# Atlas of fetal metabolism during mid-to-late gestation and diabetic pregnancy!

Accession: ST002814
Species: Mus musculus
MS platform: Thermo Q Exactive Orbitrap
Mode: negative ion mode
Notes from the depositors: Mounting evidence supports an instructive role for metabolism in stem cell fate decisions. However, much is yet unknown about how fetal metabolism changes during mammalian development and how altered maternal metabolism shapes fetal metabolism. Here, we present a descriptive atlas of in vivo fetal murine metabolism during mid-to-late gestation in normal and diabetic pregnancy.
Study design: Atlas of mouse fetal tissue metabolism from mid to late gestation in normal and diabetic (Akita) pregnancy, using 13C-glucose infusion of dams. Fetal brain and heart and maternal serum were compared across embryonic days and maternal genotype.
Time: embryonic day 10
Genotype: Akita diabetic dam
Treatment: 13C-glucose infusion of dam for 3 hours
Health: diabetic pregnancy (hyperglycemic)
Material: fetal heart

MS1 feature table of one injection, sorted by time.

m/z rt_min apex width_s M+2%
164.977 1.94 1.4e6 11 -
352.152 1.94 1.4e6 8 -
163.015 1.94 1.2e6 11 -
300.160 1.94 1.2e6 8 -
300.181 1.94 1.1e6 8 -
165.018 1.94 8.9e5 11 -
311.077 1.94 8.4e5 11 -
285.125 1.94 8.2e5 8 -
145.086 1.94 7.0e5 8 -
194.988 1.94 5.1e5 8 -
145.122 1.94 4.1e5 14 -
175.096 1.94 3.9e5 8 -
169.086 1.94 3.6e5 38 -
115.075 1.99 4.3e7 8 -
135.044 1.99 3.3e7 23 -
199.144 1.99 8.0e6 8 -
129.054 1.99 4.6e6 14 -
299.113 1.99 2.3e6 17 -
207.011 1.99 1.8e6 12 -
157.086 1.99 1.7e6 11 -
273.128 1.99 1.4e6 8 -
113.059 1.99 1.3e6 11 -
254.116 1.99 1.2e6 11 -
218.048 1.99 1.1e6 8 -
159.101 1.99 1.1e6 14 -
283.118 1.99 1.1e6 14 -
154.086 1.99 9.2e5 11 -
241.996 1.99 8.7e5 8 -
185.081 1.99 8.2e5 14 -
243.160 1.99 8.0e5 11 -
241.144 1.99 8.0e5 11 -
257.175 1.99 7.3e5 11 -
202.108 1.99 6.6e5 8 -
181.134 1.99 5.3e5 8 -
271.191 1.99 4.7e5 11 -
242.994 1.99 4.6e5 8 -
203.092 1.99 4.5e5 12 -
149.059 1.99 4.0e5 14 -
267.087 1.99 3.7e5 8 -
306.076 1.99 3.7e5 8 -
173.081 1.99 3.5e5 11 -
200.128 1.99 3.5e5 34 -
189.112 1.99 3.3e5 11 -
103.039 2.13 7.6e5 24 -
171.011 2.13 5.1e5 21 -
137.023 2.13 3.0e5 28 -
149.000 2.18 4.8e6 21 -
179.010 2.18 6.7e5 21 -
91.021 2.18 5.6e5 21 -
172.990 2.18 4.4e5 18 -
190.053 2.18 3.9e5 47 -
103.075 2.18 3.0e5 21 -
101.059 2.23 3.5e6 24 -
115.039 2.23 3.7e5 37 -
77.038 2.33 7.5e5 12 -
189.029 2.33 3.1e5 37 -
121.010 2.38 1.8e6 25 -
121.033 2.44 5.3e6 35 45
121.032 2.44 3.8e6 35 63
121.063 2.44 3.4e6 12 -
121.034 2.44 1.8e6 38 -
120.991 2.44 1.7e6 12 -
77.038 2.44 1.6e6 32 -
121.035 2.44 1.2e6 38 -
121.028 2.49 6.3e8 41 -
99.044 2.49 7.5e5 41 -
154.997 2.54 6.3e5 19 -
121.042 2.59 4.8e6 19 -
121.024 2.59 3.9e6 38 -
121.065 2.59 2.2e6 19 -
121.018 2.59 8.5e5 25 -
117.054 2.65 1.2e6 41 -
173.034 2.65 3.8e5 41 -
121.015 2.70 3.3e6 19 -
121.063 2.70 3.1e6 22 -
120.994 2.70 6.4e5 38 -
121.043 2.75 4.4e6 19 -
186.112 2.75 8.4e5 59 -
194.012 2.75 6.5e5 35 -
87.044 2.80 3.5e6 41 -
120.992 2.80 2.6e6 35 -
121.009 2.80 1.1e6 41 -
85.028 2.91 1.0e6 16 -
119.070 2.91 4.9e5 35 -
133.990 3.12 1.1e6 29 -
121.064 3.17 6.6e5 13 -
136.998 3.17 6.4e5 22 -
138.018 3.17 4.2e5 41 -
111.019 3.28 5.9e5 44 -
218.103 3.54 5.0e6 52 -
87.007 3.54 9.2e5 35 -
73.028 3.59 9.1e5 36 -
134.046 3.65 1.3e6 45 -
103.039 3.81 2.9e6 48 -
130.050 3.87 4.6e5 42 4
166.017 3.92 1.8e6 23 7
103.039 3.98 5.2e6 35 1
89.023 3.98 6.4e5 23 -
181.050 4.04 7.4e5 32 -
196.027 4.04 5.5e5 39 5
